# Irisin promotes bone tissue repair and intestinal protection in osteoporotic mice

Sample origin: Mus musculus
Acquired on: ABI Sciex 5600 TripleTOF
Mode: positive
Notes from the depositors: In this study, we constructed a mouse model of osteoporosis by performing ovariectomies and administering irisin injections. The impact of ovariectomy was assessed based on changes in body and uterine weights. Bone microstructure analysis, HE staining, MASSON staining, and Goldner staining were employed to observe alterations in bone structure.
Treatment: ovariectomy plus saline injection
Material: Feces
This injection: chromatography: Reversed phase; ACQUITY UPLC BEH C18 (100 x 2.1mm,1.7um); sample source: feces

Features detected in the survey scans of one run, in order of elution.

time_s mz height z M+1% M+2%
189 222.077 7.5e6 1 13 -
189 307.166 4.3e6 1 20 -
189 413.302 3.1e6 1 29 -
189 291.098 1.5e6 - - -
189 348.192 8.9e5 - - -
190 289.155 3.2e6 1 18 -
190 270.170 2.4e6 - - -
191 208.097 9.2e6 1 11 -
191 331.118 4.6e6 1 19 -
191 120.081 4.3e6 - - -
191 166.086 3.8e6 - - -
191 149.060 2.6e6 - - -
191 371.128 2.2e6 - - -
191 162.092 1.3e6 - - -
191 420.250 1.3e6 - - -
191 288.181 9.7e5 - - -
191 411.286 2.7e6 1 23 -
191 465.268 2.4e6 1 21 -
191 319.166 1.8e6 - - -
191 291.171 1.3e6 - - -
191 303.043 1.3e6 - - -
191 443.287 9.9e5 - - -
191 532.269 9.5e5 - - -
191 409.270 8.8e5 - - -
192 214.108 4.9e6 1 12 -
192 245.102 4.9e6 - - -
192 437.171 4.8e6 1 27 -
192 168.102 4.1e6 - - -
192 245.175 3.0e6 - - -
192 153.055 2.9e6 - - -
192 120.045 2.5e6 - - -
192 557.344 2.2e6 1 32 -
192 227.164 1.0e6 - - -
192 347.186 8.8e5 - - -
193 229.155 7.2e6 1 10 -
193 273.124 5.6e6 1 19 -
193 232.097 3.5e6 1 14 -
193 225.076 2.1e6 - - -
193 305.117 1.9e6 - - -
193 417.333 1.2e6 - - -
193 355.223 1.2e6 - - -
193 180.066 1.0e6 - - -
193 285.181 8.7e5 - - -
194 279.171 1.4e6 - - -
194 285.113 2.2e6 - - -
194 186.092 9.7e5 - - -
195 303.171 6.9e6 - - -
195 182.081 3.5e6 - - -
195 279.207 3.0e6 1 19 -
195 365.254 2.2e6 - - -
195 255.159 1.9e6 - - -
195 220.101 1.6e6 - - -
195 183.065 1.5e6 - - -
195 273.170 1.5e6 - - -
195 487.350 1.4e6 - - -
195 315.196 1.1e6 - - -
195 269.191 9.6e5 - - -
196 247.108 5.6e6 1 14 -
196 188.128 5.2e6 1 9 -
196 237.196 3.6e6 - - -
196 197.081 3.5e6 - - -
196 278.212 2.3e6 - - -
196 179.070 2.0e6 - - -
196 333.207 1.8e6 - - -
196 509.294 1.8e6 - - -
196 311.092 1.3e6 - - -
196 487.312 1.2e6 - - -
196 204.175 1.0e6 - - -
196 349.249 5.6e6 1 21 -
196 286.238 5.5e6 1 16 -
196 504.339 1.4e6 - - -
196 462.289 8.9e5 - - -
197 385.143 3.3e6 1 21 -
197 156.077 2.1e6 - - -
197 273.160 1.8e6 - - -
197 304.174 1.3e6 - - -
197 130.065 1.2e6 - - -
197 110.072 1.2e6 - - -
197 160.076 9.5e5 - - -
197 475.338 8.8e5 - - -
198 207.186 5.7e6 1 13 -
198 443.218 3.7e6 1 28 -
198 393.275 2.0e6 - - -
198 133.065 1.2e6 - - -
198 188.071 1.2e6 - - -
198 216.139 1.1e6 - - -
199 365.196 2.8e6 1 23 -
199 215.128 1.9e6 - - -
199 239.128 1.5e6 - - -
199 373.209 9.7e5 - - -
199 531.338 8.7e5 - - -
199 281.118 6.5e6 1 19 -
199 409.306 3.2e6 1 22 -
199 299.128 2.9e6 1 21 -
199 377.280 2.1e6 1 24 -
199 553.320 1.8e6 1 25 -
199 548.364 1.7e6 - - -
199 205.086 1.1e6 - - -
199 254.114 9.8e5 - - -
199 259.191 9.8e5 - - -
